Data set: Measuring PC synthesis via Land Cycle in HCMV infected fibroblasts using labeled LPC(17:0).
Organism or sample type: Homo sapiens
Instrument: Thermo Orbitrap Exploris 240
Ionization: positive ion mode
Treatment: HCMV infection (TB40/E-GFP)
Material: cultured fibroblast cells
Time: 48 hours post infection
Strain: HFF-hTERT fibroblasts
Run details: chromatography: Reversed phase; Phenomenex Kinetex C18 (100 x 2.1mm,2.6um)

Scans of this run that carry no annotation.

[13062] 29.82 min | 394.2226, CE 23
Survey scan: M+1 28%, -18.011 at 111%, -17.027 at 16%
    374.8896,52
    228.9631,100
    198.9102,46

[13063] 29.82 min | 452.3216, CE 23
    386.0772,19
    270.2978,18
    228.9626,100
    214.0132,15

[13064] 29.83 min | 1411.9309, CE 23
    821.0661,55
    639.0670,63
    624.5453,79
    442.4218,60
    418.3479,52
    376.1017,56
    282.0209,57
    228.9713,100
    189.2074,56
    151.1476,66

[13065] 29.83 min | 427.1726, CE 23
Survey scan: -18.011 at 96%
    427.1729,100
    228.9703,51
    228.9565,27
    207.8549,17
    87.9961,15
    62.9756,13
    58.8975,15

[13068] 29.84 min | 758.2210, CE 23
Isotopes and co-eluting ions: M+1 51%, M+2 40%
    758.2210,7
    726.4080,7
    690.6235,6
    563.0715,6
    503.1075,48
    429.0889,69
    415.0367,52
    397.8542,6
    359.0279,37
    355.0693,43
    341.0178,8
    299.0615,100
    295.1028,6
    281.0508,38
    239.0948,25
    228.9627,10
    225.0427,11
    221.0847,23
    197.2465,6
    167.0557,10
    149.0453,10
    124.0948,6

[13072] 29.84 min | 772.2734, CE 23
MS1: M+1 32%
    742.0099,58
    375.9484,61
    228.9588,67
    207.2031,61
    107.9670,65
    88.9783,100

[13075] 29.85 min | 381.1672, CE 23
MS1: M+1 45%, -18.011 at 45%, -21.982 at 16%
    381.1669,100
    340.2217,5
    275.1950,7
    167.9830,5
    158.9838,5
    150.9896,5
    132.8426,6

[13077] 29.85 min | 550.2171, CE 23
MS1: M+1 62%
    409.8880,16
    394.3770,15
    336.0742,16
    317.7357,16
    262.0892,15
    229.9902,16
    228.9613,100
    224.1145,16
    202.0890,25
    170.0320,14
    122.0111,17
    118.0826,15
    92.8973,19
    68.0176,15

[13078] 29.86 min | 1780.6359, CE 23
    1654.3687,96
    1512.5483,83
    1208.7653,73
    805.8870,84
    687.0059,76
    630.2098,68
    546.7243,67
    425.3025,70
    382.8117,77
    366.1962,100
    335.5626,71
    315.1336,62
    310.3458,72
    191.3316,77
    166.3023,75
    154.6410,70

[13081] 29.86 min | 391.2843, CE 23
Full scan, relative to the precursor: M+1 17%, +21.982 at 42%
    228.9615,70
    202.0891,100
    195.9627,60
    83.9681,48
    66.9974,50

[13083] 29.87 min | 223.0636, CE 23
    223.0639,100
    182.3889,19
    153.6839,16
    152.5285,16
    115.5638,18
    81.8080,17
    66.6797,17
    60.9610,17
    57.3751,22
    50.5265,16

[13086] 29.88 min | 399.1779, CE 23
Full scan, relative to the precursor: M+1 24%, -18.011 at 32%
    399.1776,100
    325.0361,2
    228.9728,4
    228.9589,4

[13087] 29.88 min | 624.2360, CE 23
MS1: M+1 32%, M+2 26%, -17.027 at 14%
    281.7027,51
    258.0579,53
    228.9659,100
    117.9294,50
    100.9520,60

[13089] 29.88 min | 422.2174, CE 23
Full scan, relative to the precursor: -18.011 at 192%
    369.7855,58
    269.7422,58
    259.7767,59
    228.9700,100
    188.0673,61
    169.8554,68
    137.0137,63
    105.9071,59
    88.9779,75
    65.9098,58

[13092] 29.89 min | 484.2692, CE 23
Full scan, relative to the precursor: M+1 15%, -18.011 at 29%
    484.2760,100
    417.3080,23
    400.0591,27
    228.9707,30
    226.2525,26
    141.9080,27
    56.0653,22

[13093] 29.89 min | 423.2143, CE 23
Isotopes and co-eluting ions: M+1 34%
    423.2140,100
    375.0978,6
    228.9668,13
    202.0657,11
    194.0028,6
    148.9303,7
    144.1879,6
    119.0686,6

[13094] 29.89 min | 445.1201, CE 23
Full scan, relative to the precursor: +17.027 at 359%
    344.8649,15
    228.9611,100
    202.0657,27
    142.1456,14
    139.1272,17
    107.0652,20

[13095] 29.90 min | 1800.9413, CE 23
    1560.0850,14
    1499.9518,14
    1483.7224,15
    1204.0769,15
    882.6292,13
    357.5318,12
    311.9009,13
    277.9713,14
    228.9659,100
    219.6174,13
    206.7046,11
    172.4883,13

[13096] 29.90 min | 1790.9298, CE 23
    1271.5032,98
    997.1245,89
    684.6133,91
    648.6875,95
    639.2771,100
    349.1065,80
    337.6937,86

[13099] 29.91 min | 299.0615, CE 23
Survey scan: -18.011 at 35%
    111.0908,100
    78.1094,89
    62.0876,96
    51.9329,94

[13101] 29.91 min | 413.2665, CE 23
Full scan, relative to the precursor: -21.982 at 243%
    413.2664,100
    306.0289,11
    212.0014,12
    181.0901,14
    172.9435,13
    145.0766,12
    87.0008,14
    56.9351,11

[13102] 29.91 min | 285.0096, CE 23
    202.0657,100
    125.0106,56

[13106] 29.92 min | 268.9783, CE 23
    226.9752,100
    142.0590,94
    131.1405,96
    90.9246,89
    59.9694,88

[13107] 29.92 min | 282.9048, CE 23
    143.9801,89
    121.0210,100

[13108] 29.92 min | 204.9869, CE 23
    204.9870,100
    202.0658,23
    169.0295,10
    149.0679,10
    140.0492,10
    88.9782,29

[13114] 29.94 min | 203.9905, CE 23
    203.9905,100
    199.8738,16
    182.1345,16
    181.1698,16
    88.9783,20

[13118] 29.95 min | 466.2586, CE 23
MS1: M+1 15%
    228.9653,100
    216.5225,24
    209.5270,23
    163.3958,25
    152.6199,23
    145.1960,23
    123.1492,25
    95.2784,26
    89.4647,21
    86.5658,21
    80.9848,21
    80.1698,25
    62.4905,21
    61.2907,23
    59.6926,23
    57.6843,24

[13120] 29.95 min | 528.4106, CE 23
    404.1512,87
    321.7899,85
    319.0310,86
    311.1479,82
    150.0371,88
    88.9781,100

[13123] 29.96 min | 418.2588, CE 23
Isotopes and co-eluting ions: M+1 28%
    397.0042,48
    247.1332,49
    202.0656,100
    169.0047,50
    88.9780,65
    61.0794,49

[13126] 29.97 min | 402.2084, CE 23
    262.7070,71
    228.9671,100
    198.8962,76
    121.9067,69
    80.9303,75

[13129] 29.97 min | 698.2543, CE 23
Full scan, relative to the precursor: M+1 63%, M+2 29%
    521.4221,59
    295.1038,68
    239.0971,51
    228.9701,100

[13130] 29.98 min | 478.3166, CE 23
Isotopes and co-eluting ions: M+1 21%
    228.9741,91
    228.9593,100
    200.0749,49
    120.1550,54

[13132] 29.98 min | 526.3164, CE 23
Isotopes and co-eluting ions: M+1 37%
    202.0890,100
    183.2966,47
    111.7479,55
    102.6910,42
    80.1347,47
    59.5322,55

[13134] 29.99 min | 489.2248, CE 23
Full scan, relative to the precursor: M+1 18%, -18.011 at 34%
    489.2249,100
    418.9960,6
    400.9840,6
    249.1021,6
    228.9719,6
    219.1367,6
    193.0123,6

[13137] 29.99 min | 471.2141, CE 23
    471.2136,100
    228.9680,21
    202.0890,30
    66.9490,15
    58.9353,16

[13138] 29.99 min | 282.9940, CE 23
    228.9630,98
    217.1104,84
    133.2353,100
    128.2649,82
    124.3625,95
    99.2306,78
    77.4412,89
    56.6409,88
    51.5942,87

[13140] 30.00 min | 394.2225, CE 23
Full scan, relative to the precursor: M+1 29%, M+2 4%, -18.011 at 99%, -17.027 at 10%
    356.3159,61
    336.0121,62
    228.9640,78
    202.0889,100
    64.9747,59

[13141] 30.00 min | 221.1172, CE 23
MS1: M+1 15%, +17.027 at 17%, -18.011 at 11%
    221.1171,100
    202.0657,6
    188.1792,4
    179.9317,4
    90.9768,16
